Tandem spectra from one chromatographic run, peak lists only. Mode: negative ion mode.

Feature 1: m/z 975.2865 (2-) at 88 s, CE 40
 Product m/z     Int. (%)
     208.758           10
     300.961           19
     301.003          100
     712.723           22
     712.873           26

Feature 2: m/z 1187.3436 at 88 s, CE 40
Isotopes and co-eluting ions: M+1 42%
 Product m/z     Int. (%)
     101.024           17
     128.911           17
     197.105           15
     300.965           32
     301.007          100
     340.034           15
     680.604           19
     710.221           34
    1151.371           87

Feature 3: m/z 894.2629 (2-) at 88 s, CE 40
 Product m/z     Int. (%)
     188.996           20
     219.510           26
     220.292           19
     221.591           41
     221.612           33
     248.206           21
     300.941           31
     301.002          100
     425.561           23
     652.142           25
    1358.408           24

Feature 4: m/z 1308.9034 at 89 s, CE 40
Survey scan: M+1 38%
 Product m/z     Int. (%)
     262.795           22
     297.834           20
     300.976          100
     301.018           48
     374.674           20
     538.359           19
     720.582           21
     850.273           24

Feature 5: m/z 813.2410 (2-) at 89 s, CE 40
 Product m/z     Int. (%)
     117.222           10
     134.469            8
     146.044            9
     198.590           10
     208.761            9
     215.524          100
     283.287            9
     300.969           16
     301.003           16
     359.418            9
     619.173           12

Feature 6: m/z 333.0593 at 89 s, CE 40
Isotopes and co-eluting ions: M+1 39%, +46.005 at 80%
 Product m/z     Int. (%)
      78.958           41
      79.997            3
      96.969            9
      99.936            2
     152.995           55
     170.925            2
     171.008            7
     217.790           20
     241.011           33
     301.002            3
     333.059          100

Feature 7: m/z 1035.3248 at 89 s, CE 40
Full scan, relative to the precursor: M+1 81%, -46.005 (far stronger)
 Product m/z     Int. (%)
     135.826           16
     300.991          100
     301.046           22
     360.702           20
     581.995           30
     931.011           21

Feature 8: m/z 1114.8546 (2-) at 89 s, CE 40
 Product m/z     Int. (%)
     159.305           19
     301.003          100
     772.705           20

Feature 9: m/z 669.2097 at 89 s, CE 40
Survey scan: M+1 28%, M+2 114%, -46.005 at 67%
 Product m/z     Int. (%)
      72.054           11
      75.008           18
     165.025           18
     165.039          100
     300.968           27
     301.011           37
     440.953           10

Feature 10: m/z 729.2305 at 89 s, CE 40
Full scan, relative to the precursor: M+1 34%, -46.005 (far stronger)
 Product m/z     Int. (%)
     301.000          100
     304.825           11
     495.432            9
     711.687           13

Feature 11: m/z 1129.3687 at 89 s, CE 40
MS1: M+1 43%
 Product m/z     Int. (%)
     273.259           16
     300.991          100
     455.927           21
     625.206           46
    1041.077           18
    1047.513           18

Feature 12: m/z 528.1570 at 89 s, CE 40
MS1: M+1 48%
 Product m/z     Int. (%)
      61.921            5
      93.131            5
     100.039           76
     100.928            5
     142.050          100
     186.041            8
     300.993           51
     310.173            5

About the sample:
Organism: Triticum aestivum
MS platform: Thermo Q Exactive HF-X Orbitrap
Sample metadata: strain: Zhoumai 22; material: grain; method: negative polarity, C18; extract: 80% methanol; chromatography: Reversed phase; Thermo Hypersil GOLD C18 (100 x 2.1mm, 1.9um); sample source: wheat grains
Project: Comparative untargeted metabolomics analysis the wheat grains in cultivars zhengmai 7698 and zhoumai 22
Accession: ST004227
